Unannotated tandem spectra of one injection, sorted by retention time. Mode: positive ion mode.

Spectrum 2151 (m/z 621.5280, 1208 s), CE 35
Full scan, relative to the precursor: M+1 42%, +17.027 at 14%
312.8892 426
349.1390 338
371.0168 941
494.0300 731
505.1326 823
534.7797 999
577.3936 649
603.4201 870

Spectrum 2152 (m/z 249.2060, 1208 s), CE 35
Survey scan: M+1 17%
94.9813 17
101.0608 49
114.9191 382
116.9279 155
157.0348 31
172.9158 999
175.0319 54
186.8808 17
190.9931 21
193.0467 26
203.2256 47
204.9906 46
208.9128 29
223.0923 19
224.2557 25
231.0033 302
233.1489 19
239.9964 17

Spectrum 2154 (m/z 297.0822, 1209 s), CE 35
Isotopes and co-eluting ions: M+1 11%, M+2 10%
185.1830 23
200.1985 13
211.8524 14
228.1902 12
237.1160 11
253.1352 61
258.0496 14
263.2326 30
268.1556 51
270.3233 20
271.2083 24
281.2147 288
283.0378 999
289.8612 40

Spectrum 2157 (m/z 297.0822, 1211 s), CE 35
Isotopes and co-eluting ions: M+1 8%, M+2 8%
279.2964 33
281.1526 999

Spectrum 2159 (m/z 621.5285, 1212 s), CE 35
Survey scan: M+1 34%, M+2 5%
191.0953 854
311.1974 999
531.2720 779
533.1011 706

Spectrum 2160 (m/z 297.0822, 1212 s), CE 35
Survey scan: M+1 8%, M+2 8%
148.1514 18
160.2062 13
229.1658 51
237.0917 12
243.2231 48
253.1238 60
255.1494 13
258.2175 26
263.0418 17
270.2150 49
271.2365 17
281.1648 260
283.0215 999

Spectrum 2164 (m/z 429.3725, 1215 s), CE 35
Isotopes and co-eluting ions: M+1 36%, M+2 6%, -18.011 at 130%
171.0788 65
173.1528 49
177.0837 31
221.0403 54
225.2224 39
230.9641 29
257.1385 31
271.3250 41
289.3495 138
295.3246 65
355.2631 77
371.3951 63
385.0766 39
387.7603 117
393.3317 97
410.2444 38
411.4586 999
420.7979 34

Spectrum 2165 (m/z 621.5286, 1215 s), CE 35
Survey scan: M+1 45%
349.3248 780
428.9039 515
545.1832 556
580.5490 383
592.1240 735
602.7112 999
603.7355 488

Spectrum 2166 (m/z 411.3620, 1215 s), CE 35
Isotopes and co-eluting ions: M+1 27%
130.9974 273
171.1044 328
189.1382 600
199.1450 544
201.0671 999
213.0242 364
227.1923 272
228.9940 235
231.0259 451
251.2582 255
259.1907 701
269.2341 235
273.1876 524
301.1609 871
327.3604 235
371.3138 293
376.9189 254
385.4259 363

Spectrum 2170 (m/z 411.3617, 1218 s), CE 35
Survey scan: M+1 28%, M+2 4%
172.8608 350
187.2414 541
205.1837 401
213.2573 330
227.2573 302
255.2590 513
273.0291 401
287.2729 344
297.3727 515
318.1374 206
338.4081 194
351.4029 336
371.4287 449
377.3951 448
385.3852 668
394.7014 999
397.8964 197
401.8677 237

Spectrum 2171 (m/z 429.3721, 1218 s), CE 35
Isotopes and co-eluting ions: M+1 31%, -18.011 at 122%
173.0666 72
190.9271 56
201.2444 53
215.0511 65
217.0927 94
229.2511 144
239.2070 97
261.3209 72
313.3543 203
327.3077 55
339.4046 65
341.3563 62
345.2070 77
371.2439 71
383.3593 59
387.8567 65
410.7864 209
411.4695 999

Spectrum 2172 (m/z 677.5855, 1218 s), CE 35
311.1343 999
369.1473 839
427.0310 522

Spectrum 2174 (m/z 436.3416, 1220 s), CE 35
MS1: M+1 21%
148.9960 25
225.2318 23
331.3829 23
372.6530 20
378.2672 25
390.4151 131
391.1561 999
403.8730 14
415.9309 18
417.4984 20
418.2386 29

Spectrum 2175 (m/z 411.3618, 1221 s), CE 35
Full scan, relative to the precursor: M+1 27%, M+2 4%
155.0825 26
171.9901 40
179.0749 20
187.2028 33
215.1706 24
234.1416 31
235.1852 24
255.3219 90
269.2864 25
301.3540 25
315.2799 40
323.7299 22
339.1582 26
353.2081 22
367.2505 38
371.8023 42
385.4182 64
395.4073 999

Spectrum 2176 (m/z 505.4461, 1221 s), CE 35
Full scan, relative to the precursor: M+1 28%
255.2869 612
311.7589 374
313.1624 999
325.1544 425
370.9702 249
413.4688 322
463.6993 796
477.2538 668

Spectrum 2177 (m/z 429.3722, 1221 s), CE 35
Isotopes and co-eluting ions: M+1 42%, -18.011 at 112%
174.9102 70
177.1123 60
189.0971 50
210.2323 37
221.1533 63
235.1729 38
247.0499 45
271.2242 82
289.2688 37
316.9003 86
341.3436 53
351.6876 37
353.2778 43
373.0539 37
379.7516 40
383.2778 59
393.3564 187
411.3387 999

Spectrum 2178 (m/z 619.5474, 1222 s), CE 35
369.0850 954
561.6611 724
573.0151 999
582.6862 853
601.2960 419
605.1526 623

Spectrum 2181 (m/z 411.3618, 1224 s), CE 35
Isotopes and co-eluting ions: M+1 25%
122.9287 59
135.0256 54
145.1205 108
157.0518 146
162.8301 85
173.1072 68
183.0932 51
185.1610 92
203.1953 109
212.8539 51
225.2232 103
229.2066 85
275.3095 71
369.9612 101
390.3743 65
392.4818 78
393.4751 999
404.4834 98

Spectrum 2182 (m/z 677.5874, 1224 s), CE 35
519.3152 999
555.9359 977

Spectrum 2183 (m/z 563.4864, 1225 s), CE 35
174.8979 251
255.1348 713
301.3770 450
312.1014 397
313.2708 684
320.9000 251
325.1597 514
348.9928 339
371.1767 999
469.1022 398
542.6169 514
545.3469 310
545.9628 367

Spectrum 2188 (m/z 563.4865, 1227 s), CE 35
254.9291 319
281.1472 544
311.2038 127
313.1622 999
343.2255 242
405.2852 242
514.7847 240
520.0987 261
521.6528 222
539.7536 415
543.3353 338
551.5479 185

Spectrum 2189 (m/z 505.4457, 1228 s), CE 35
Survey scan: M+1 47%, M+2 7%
255.2464 549
313.0365 999
379.3222 326
447.6738 242
487.6558 727

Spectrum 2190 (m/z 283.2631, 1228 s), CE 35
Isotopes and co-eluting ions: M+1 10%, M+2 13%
94.9157 59
98.9104 38
121.1404 90
132.9584 332
135.0286 132
149.0240 50
151.0356 69
165.1921 60
177.0058 276
195.1047 53
213.1133 51
227.0725 86
239.1167 38
247.2330 146
250.9728 53
265.2959 999
267.1040 565
268.0717 160

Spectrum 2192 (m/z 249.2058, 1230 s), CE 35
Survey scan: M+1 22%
101.0201 31
117.0113 171
117.9636 39
173.0192 999
174.8787 46
179.1195 21
185.0877 19
191.2387 29
196.9335 31
203.1826 95
205.1282 59
207.0647 31
207.8805 73
220.8992 21
231.0675 296

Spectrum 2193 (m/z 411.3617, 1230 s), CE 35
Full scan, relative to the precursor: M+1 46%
134.9927 78
145.0128 135
149.0435 206
157.0506 375
163.1744 112
175.2279 179
183.0307 72
189.0401 157
191.2302 66
213.2139 84
228.9542 72
243.2307 78
257.1991 78
275.2691 84
286.8777 110
299.7244 129
393.4137 999
395.9833 308

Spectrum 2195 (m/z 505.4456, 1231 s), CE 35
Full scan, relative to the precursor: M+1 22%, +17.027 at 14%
197.2428 393
254.2989 292
282.9242 177
309.3142 317
313.0996 999
432.6690 246
444.0939 316
460.2505 247
480.0962 569
486.7810 585
487.4609 222
488.0614 339
489.1187 201

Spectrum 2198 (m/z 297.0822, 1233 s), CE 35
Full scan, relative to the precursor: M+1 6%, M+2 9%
96.8770 13
239.2395 21
255.8240 33
269.2225 13
279.1359 59
281.1477 999

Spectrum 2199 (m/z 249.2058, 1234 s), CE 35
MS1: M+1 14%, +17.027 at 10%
95.1281 20
108.9271 13
114.8878 305
116.9449 80
133.1029 27
137.0826 25
161.0381 17
172.9668 999
174.9460 72
187.0292 19
189.1531 34
193.2086 42
203.0722 88
207.0558 32
219.1024 13
220.9478 65
221.8693 25
231.1464 271

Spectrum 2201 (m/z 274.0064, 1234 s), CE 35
96.9517 205
109.0701 113
135.9996 153
201.2310 126
203.1526 305
230.0198 321
232.9749 999
256.1409 752
258.9885 406

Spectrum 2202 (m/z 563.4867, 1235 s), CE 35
233.0767 469
282.3060 496
312.9865 999
325.3097 372
395.9930 372
412.3062 308
506.3346 500
507.7354 308
518.1333 275
527.1295 276
539.1821 469
544.6929 529

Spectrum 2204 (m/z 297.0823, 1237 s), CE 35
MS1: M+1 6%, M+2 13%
278.8553 30
281.0762 999

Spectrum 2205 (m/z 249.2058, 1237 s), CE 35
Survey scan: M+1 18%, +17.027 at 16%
97.0057 22
114.9200 246
116.9200 117
122.9780 44
132.8281 11
165.1778 19
172.9691 999
174.9914 29
189.2144 14
193.1705 63
203.1434 77
204.9895 73
217.0650 17
228.8849 19
231.0273 232
232.0934 32
244.9561 17

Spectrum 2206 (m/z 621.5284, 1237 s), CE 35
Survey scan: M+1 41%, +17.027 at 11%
312.9102 999
383.7209 399
571.1899 660
574.7193 513
591.4703 589

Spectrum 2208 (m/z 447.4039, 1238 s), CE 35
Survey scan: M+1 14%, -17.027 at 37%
154.9569 115
254.9460 191
296.2298 213
313.0971 170
384.9033 285
391.7907 115
405.9286 190
411.4570 83
429.4666 999
432.9711 94

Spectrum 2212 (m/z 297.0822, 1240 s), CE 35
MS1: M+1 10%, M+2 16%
255.9816 15
269.0135 10
279.2279 35
281.0850 999

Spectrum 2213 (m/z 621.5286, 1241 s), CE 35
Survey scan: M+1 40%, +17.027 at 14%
409.3690 699
515.6215 399
574.7139 693
590.7393 549
604.0807 399
617.4380 999

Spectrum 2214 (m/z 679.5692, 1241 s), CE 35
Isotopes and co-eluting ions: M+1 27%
313.0805 568
397.2657 809
441.4042 665
489.1271 711
644.6442 577
650.7003 518
660.6257 999
664.7380 758

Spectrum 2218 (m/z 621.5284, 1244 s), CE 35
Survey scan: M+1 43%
211.0891 400
367.0783 631
395.3722 999
574.6860 585
578.9606 675
604.4761 447

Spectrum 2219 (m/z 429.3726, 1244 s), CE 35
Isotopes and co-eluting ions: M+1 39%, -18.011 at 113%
133.0308 49
175.1065 37
187.2350 40
202.2369 38
203.0908 43
235.1020 46
244.0858 37
247.2217 67
289.1968 52
301.3050 49
313.3060 170
331.3806 52
383.3452 47
386.3573 52
409.7144 63
411.2988 999
412.1463 89
417.4313 82

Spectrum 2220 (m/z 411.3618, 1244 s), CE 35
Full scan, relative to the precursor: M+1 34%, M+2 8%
132.9701 161
145.0147 273
162.8330 315
176.9643 128
187.2025 553
219.2553 314
239.1262 117
255.2262 886
283.1608 128
301.1328 477
327.1240 172
359.1920 139
371.8762 342
380.8231 226
385.2118 183
389.8446 421
394.9063 999
399.3577 173

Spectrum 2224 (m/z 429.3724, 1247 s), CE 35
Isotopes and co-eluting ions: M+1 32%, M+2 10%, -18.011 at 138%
214.9649 54
233.2300 60
241.2059 34
247.2784 149
257.3024 104
275.2467 77
283.2434 37
285.3354 51
293.2474 37
327.2098 40
341.2529 97
367.7764 46
371.1668 68
383.4395 94
385.1761 88
387.4223 65
411.2263 999
411.8985 94

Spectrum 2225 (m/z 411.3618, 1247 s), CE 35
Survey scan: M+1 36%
133.1612 24
147.0566 27
159.0844 90
160.9789 25
163.1204 36
188.9634 51
227.1389 32
255.2065 64
273.1751 74
287.2433 57
301.2036 32
339.9068 47
355.2548 33
368.1438 42
369.6634 31
385.3594 128
395.3418 999
404.9890 41

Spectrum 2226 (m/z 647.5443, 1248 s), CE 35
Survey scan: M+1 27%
350.8688 629
368.3200 999
601.3098 629
619.4946 993
629.6732 710

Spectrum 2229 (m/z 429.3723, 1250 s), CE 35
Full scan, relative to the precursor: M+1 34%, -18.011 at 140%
199.0061 51
203.0382 31
216.9676 27
233.2114 38
243.1078 63
247.3074 59
270.2676 23
273.2316 63
289.1225 56
302.1719 24
317.2022 27
351.2415 45
371.3357 41
383.1739 61
388.2101 65
393.4789 208
411.3259 999
412.0989 54

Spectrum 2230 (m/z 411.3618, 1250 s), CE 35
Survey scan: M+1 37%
137.1125 31
149.0955 34
158.9960 42
161.1782 70
177.2158 52
189.2149 40
190.0430 33
191.0796 38
241.0939 53
273.1345 56
279.3367 27
297.3530 41
300.9903 38
340.1392 106
367.3604 54
375.9466 34
385.3739 80
395.4533 999

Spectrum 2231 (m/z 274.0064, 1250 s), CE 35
143.0919 163
150.0897 248
162.0278 150
172.9973 137
186.1899 149
189.0761 112
201.9612 124
232.0361 150
255.2012 999
256.0123 718

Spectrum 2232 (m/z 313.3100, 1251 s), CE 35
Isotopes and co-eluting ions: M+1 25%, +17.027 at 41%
140.9459 132
161.1959 291
165.1037 241
253.2163 357
269.9674 223
272.0089 265
281.2419 187
284.8966 313
289.8323 277
294.7226 876
295.3251 999
296.1212 118

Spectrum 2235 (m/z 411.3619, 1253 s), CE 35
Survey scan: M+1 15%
133.0005 58
159.1838 78
177.0380 83
183.1703 54
213.2389 98
243.1197 94
253.1869 58
275.1591 97
285.2475 78
327.2900 54
365.1661 127
370.0146 67
374.9384 54
379.1198 80
383.6612 116
393.3988 999
394.7527 65
396.0091 187

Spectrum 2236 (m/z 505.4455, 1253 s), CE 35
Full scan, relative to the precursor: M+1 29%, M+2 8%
255.0740 999
281.3447 184
311.3457 287
312.8593 528
370.3459 251
459.0408 157
476.9035 157

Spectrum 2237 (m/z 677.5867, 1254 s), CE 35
630.7653 998
666.1553 999

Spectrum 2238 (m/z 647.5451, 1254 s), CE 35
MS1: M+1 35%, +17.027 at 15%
265.3926 679
290.6537 626
513.8093 999
611.8007 465
625.4560 891

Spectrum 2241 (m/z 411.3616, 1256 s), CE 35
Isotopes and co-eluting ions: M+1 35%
127.9074 58
131.0999 80
143.0853 200
157.0899 185
175.0702 63
189.2327 197
229.1107 206
243.2383 155
253.1336 205
263.2455 108
281.0697 92
285.3449 86
309.1198 80
323.2958 68
336.9988 92
370.0150 197
393.4246 999
395.8845 265

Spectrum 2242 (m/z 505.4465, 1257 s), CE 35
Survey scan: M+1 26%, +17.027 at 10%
313.1408 999
371.2610 183
406.9335 193
409.3585 193

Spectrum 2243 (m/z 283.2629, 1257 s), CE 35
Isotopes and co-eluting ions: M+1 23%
88.9524 133
95.0373 115
109.0608 46
121.0433 50
133.0417 282
135.0434 133
137.1216 49
149.1299 100
156.9339 61
177.1098 307
195.1657 46
237.0889 75
239.1972 49
247.2798 356
251.0098 93
265.1410 999
267.1212 619
268.0738 138

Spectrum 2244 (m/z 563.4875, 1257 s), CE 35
196.8421 381
254.9111 999
313.1550 612
392.4808 738
456.4070 322
482.9135 291
535.3133 327
545.1614 531

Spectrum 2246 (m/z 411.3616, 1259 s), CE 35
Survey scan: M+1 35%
122.9327 64
128.9338 101
203.0741 73
235.2991 82
247.1750 61
253.2019 118
257.2647 200
267.2356 64
271.2087 223
287.2050 86
295.3026 113
301.2769 82
313.3798 113
337.1931 59
370.0429 279
382.1496 87
393.4650 999
395.9616 264

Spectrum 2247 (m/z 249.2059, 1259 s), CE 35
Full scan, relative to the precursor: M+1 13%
113.0276 22
114.9240 360
116.9554 93
135.0196 35
153.0574 20
161.1742 26
165.0922 22
172.9875 999
189.2290 32
191.0280 22
193.1082 32
204.9227 51
207.1474 19
209.0706 17
220.9794 57
231.1174 186
232.1332 33
232.9257 22

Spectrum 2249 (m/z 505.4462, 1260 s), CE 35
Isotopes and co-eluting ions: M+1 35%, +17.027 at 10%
255.0718 772
309.1606 223
313.3109 999
399.1627 241
442.9635 240
464.0049 305
487.0847 462
488.7143 240

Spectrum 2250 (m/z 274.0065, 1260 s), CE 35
188.0803 120
228.1774 247
233.0887 999
238.1727 96
250.8937 264
255.2157 439
255.9755 226
258.0387 117

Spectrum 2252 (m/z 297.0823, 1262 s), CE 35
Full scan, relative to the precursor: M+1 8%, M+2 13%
256.0111 14
279.2511 100
281.1289 999

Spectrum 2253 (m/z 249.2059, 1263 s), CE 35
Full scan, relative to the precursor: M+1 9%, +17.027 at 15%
101.0229 121
114.9061 418
117.0045 105
127.1667 23
132.9698 23
134.9998 18
161.0222 23
173.0202 999
175.1650 50
193.2499 18
205.1481 114
207.8391 83
210.7910 24
213.2119 23
217.1575 76
231.0737 377
232.1273 67
233.1549 27

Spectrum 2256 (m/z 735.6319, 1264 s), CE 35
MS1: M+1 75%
325.2110 776
393.3840 347
543.0390 385
562.1235 999
699.7905 429

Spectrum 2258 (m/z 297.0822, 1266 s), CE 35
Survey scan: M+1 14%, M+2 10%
253.1476 10
255.9365 40
279.3271 87
281.1883 999

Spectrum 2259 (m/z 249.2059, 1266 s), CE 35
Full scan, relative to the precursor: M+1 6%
101.0415 27
114.9495 202
116.8819 100
132.8432 27
147.1116 23
165.1221 17
173.0150 999
174.9618 78
188.1149 18
193.0555 74
203.1576 34
204.9517 66
209.0387 17
220.9867 90
223.1488 16
225.8878 17
228.9202 23
231.0549 286

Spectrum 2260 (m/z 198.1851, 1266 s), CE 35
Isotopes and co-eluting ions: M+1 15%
67.0300 108
72.0599 138
78.9549 166
80.9633 540
82.9195 999
85.8715 332
92.9755 393
94.9446 526
96.9259 731
99.9431 257
105.9294 154
106.9822 593
110.9588 469
114.0100 189
121.0033 448
125.0885 300
128.0973 336
180.1172 347

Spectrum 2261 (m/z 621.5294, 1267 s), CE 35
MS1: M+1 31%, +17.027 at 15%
312.1748 577
339.2104 464
477.1238 731
549.2666 574
574.9352 999
595.7785 572

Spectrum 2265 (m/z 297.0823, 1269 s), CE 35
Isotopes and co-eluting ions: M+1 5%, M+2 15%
183.1558 10
239.2370 13
250.9846 11
253.1166 13
255.9377 20
279.2051 52
281.1601 999

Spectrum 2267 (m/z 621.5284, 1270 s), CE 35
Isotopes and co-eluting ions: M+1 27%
269.2307 998
312.9034 490
580.3065 500
603.9061 999

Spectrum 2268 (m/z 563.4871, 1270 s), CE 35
206.8808 134
255.1710 166
313.2307 999
325.7192 181
340.3600 104
481.4968 134
517.7497 181
535.2661 212
544.6481 702

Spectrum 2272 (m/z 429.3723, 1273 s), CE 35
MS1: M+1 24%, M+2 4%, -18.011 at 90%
132.9611 109
161.0909 118
190.9753 127
217.2570 144
219.2297 126
225.1907 118
227.2706 92
229.1345 143
253.2704 278
285.2258 365
289.2340 292
383.4261 236
393.3276 999
408.8904 195
410.3006 126
410.9127 200
415.1391 195
420.3954 92

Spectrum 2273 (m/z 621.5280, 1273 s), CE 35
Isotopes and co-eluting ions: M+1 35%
255.1431 804
370.1874 516
370.9232 615
500.6760 999
561.3762 418
609.5332 612

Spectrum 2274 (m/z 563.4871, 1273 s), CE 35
233.1030 463
255.2214 259
281.3516 238
297.0455 258
313.2252 999
371.1837 382
493.5839 279
501.5157 278
505.0422 320
521.8333 279
536.8658 259

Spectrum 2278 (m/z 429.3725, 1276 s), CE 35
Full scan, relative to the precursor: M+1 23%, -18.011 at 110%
152.9839 34
163.1443 71
174.9555 46
201.1767 32
241.8993 37
252.2193 49
257.2150 34
261.2351 130
271.1516 98
275.2144 113
281.1817 29
309.3364 78
341.2847 49
359.1938 34
383.2755 42
387.8890 37
411.4106 999
414.1081 37

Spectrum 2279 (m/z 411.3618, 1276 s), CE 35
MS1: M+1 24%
135.0946 24
151.0629 46
176.9637 24
188.9339 19
219.0978 30
220.9978 22
229.2264 27
269.3348 29
280.2791 23
283.3006 85
355.3607 78
368.9560 44
371.2942 24
372.8703 20
385.2668 52
395.4112 999
396.3864 37
397.0528 24

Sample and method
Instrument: LTQ-FT (Thermo Fisher Scientific)
Sample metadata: blank or medium control
Study: LC-MS analysis of parsley
